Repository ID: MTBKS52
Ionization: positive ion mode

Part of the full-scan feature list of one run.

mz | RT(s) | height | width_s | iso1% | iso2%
468.430 | 1035 | 1.8e1 | 10 | - | -
748.694 | 1035 | 1.8e1 | 6 | - | -
565.508 | 1036 | 4.9e1 | 20 | - | -
534.461 | 1036 | 4.9e1 | 9 | - | -
570.560 | 1036 | 3.6e1 | 8 | - | -
615.516 | 1036 | 3.6e1 | 8 | - | -
546.464 | 1036 | 2.9e1 | 7 | - | -
528.512 | 1036 | 2.1e1 | 5 | - | -
722.707 | 1036 | 2.0e1 | 7 | - | -
540.511 | 1036 | 5.9e1 | 21 | - | -
575.485 | 1036 | 4.2e1 | 4 | - | -
549.483 | 1037 | 3.8e1 | 12 | - | -
520.446 | 1037 | 3.6e1 | 3 | - | -
229.137 | 1037 | 3.3e1 | 9 | - | -
498.879 | 1037 | 3.0e1 | 7 | - | -
634.821 | 1037 | 2.4e1 | 5 | - | -
671.599 | 1037 | 2.2e1 | 5 | - | -
537.877 | 1037 | 2.0e1 | 4 | - | -
685.583 | 1037 | 1.9e1 | 4 | - | -
504.412 | 1037 | 1.6e1 | 4 | - | -
651.620 | 1037 | 4.9e1 | 9 | - | -
427.272 | 1037 | 2.6e1 | 5 | - | -
401.911 | 1037 | 2.5e1 | 6 | - | -
647.364 | 1037 | 2.4e1 | 3 | - | -
158.966 | 1038 | 6.5e1 | 22 | - | -
624.591 | 1038 | 6.3e1 | 5 | - | -
623.391 | 1038 | 6.1e1 | 3 | - | -
273.163 | 1038 | 4.8e1 | 10 | - | -
607.570 | 1038 | 4.6e1 | 4 | - | -
631.541 | 1038 | 4.2e1 | 8 | - | -
677.610 | 1038 | 3.7e1 | 4 | - | -
706.674 | 1038 | 3.1e1 | 4 | - | -
484.458 | 1038 | 2.4e1 | 7 | - | -
658.584 | 1038 | 5.6e1 | 5 | - | -
595.558 | 1038 | 5.5e1 | 16 | - | -
656.562 | 1038 | 4.6e1 | 6 | - | -
591.513 | 1038 | 4.5e1 | 5 | - | -
537.476 | 1038 | 3.7e1 | 5 | - | -
539.503 | 1038 | 3.4e1 | 3 | - | -
673.595 | 1038 | 2.7e1 | 8 | - | -
712.609 | 1038 | 2.5e1 | 4 | 68 | -
102.093 | 1038 | 2.0e1 | 5 | - | -
566.851 | 1038 | 2.0e1 | 9 | - | -
933.428 | 1038 | 1.8e1 | 3 | - | -
747.707 | 1038 | 1.3e1 | 3 | - | -
490.422 | 1038 | 1.3e1 | 5 | - | -
562.490 | 1039 | 6.2e1 | 11 | - | -
603.507 | 1039 | 3.5e1 | 3 | - | -
670.593 | 1039 | 3.2e1 | 4 | - | -
572.471 | 1039 | 2.9e1 | 3 | - | -
541.512 | 1039 | 2.4e1 | 7 | - | -
514.496 | 1039 | 2.4e1 | 8 | - | -
1021.556 | 1039 | 2.2e1 | 3 | - | -
634.836 | 1039 | 1.9e1 | 6 | - | -
144.988 | 1039 | 5.9e1 | 5 | - | -
605.847 | 1039 | 2.4e1 | 6 | - | -
544.446 | 1039 | 2.1e1 | 4 | - | -
676.615 | 1040 | 6.6e1 | 3 | - | -
674.611 | 1040 | 6.3e1 | 12 | - | -
692.633 | 1040 | 5.5e1 | 5 | - | -
688.623 | 1040 | 4.9e1 | 3 | - | -
635.579 | 1040 | 4.5e1 | 9 | - | -
591.528 | 1040 | 4.5e1 | 7 | - | -
496.462 | 1040 | 3.9e1 | 4 | - | -
508.459 | 1040 | 3.8e1 | 3 | - | -
527.504 | 1040 | 1.8e1 | 4 | - | -
507.435 | 1040 | 1.7e1 | 4 | - | -
433.313 | 1040 | 1.7e1 | 5 | - | -
236.970 | 1040 | 1.7e1 | 4 | - | -
540.392 | 1040 | 1.3e1 | 4 | - | -
672.596 | 1040 | 5.0e1 | 20 | - | -
684.601 | 1040 | 4.0e1 | 3 | - | -
567.532 | 1040 | 3.9e1 | 5 | - | -
339.329 | 1040 | 3.5e1 | 9 | - | -
732.682 | 1040 | 2.5e1 | 4 | - | -
566.861 | 1040 | 2.2e1 | 4 | - | -
554.523 | 1041 | 7.1e1 | 29 | - | -
630.549 | 1041 | 6.2e1 | 8 | - | -
430.891 | 1041 | 5.7e1 | 18 | - | -
588.505 | 1041 | 5.6e1 | 20 | - | -
579.519 | 1041 | 5.5e1 | 11 | - | -
589.502 | 1041 | 4.8e1 | 7 | - | -
668.605 | 1041 | 3.8e1 | 7 | - | -
558.470 | 1041 | 3.3e1 | 6 | - | -
535.463 | 1041 | 3.3e1 | 4 | - | -
730.649 | 1041 | 3.1e1 | 4 | - | -
742.658 | 1041 | 2.8e1 | 4 | - | -
419.293 | 1041 | 5.0e1 | 7 | - | -
600.507 | 1041 | 4.3e1 | 17 | - | -
666.640 | 1041 | 4.3e1 | 4 | - | -
617.537 | 1041 | 4.2e1 | 5 | - | -
512.473 | 1041 | 3.7e1 | 3 | - | -
823.475 | 1041 | 3.5e1 | 3 | - | -
469.897 | 1041 | 3.5e1 | 3 | - | -
573.460 | 1041 | 2.2e1 | 3 | - | -
519.425 | 1041 | 1.7e1 | 6 | - | -
103.962 | 1041 | 1.5e1 | 5 | - | -
660.589 | 1042 | 6.5e1 | 10 | - | -
421.301 | 1042 | 5.1e1 | 6 | - | -
680.627 | 1042 | 4.7e1 | 7 | - | -
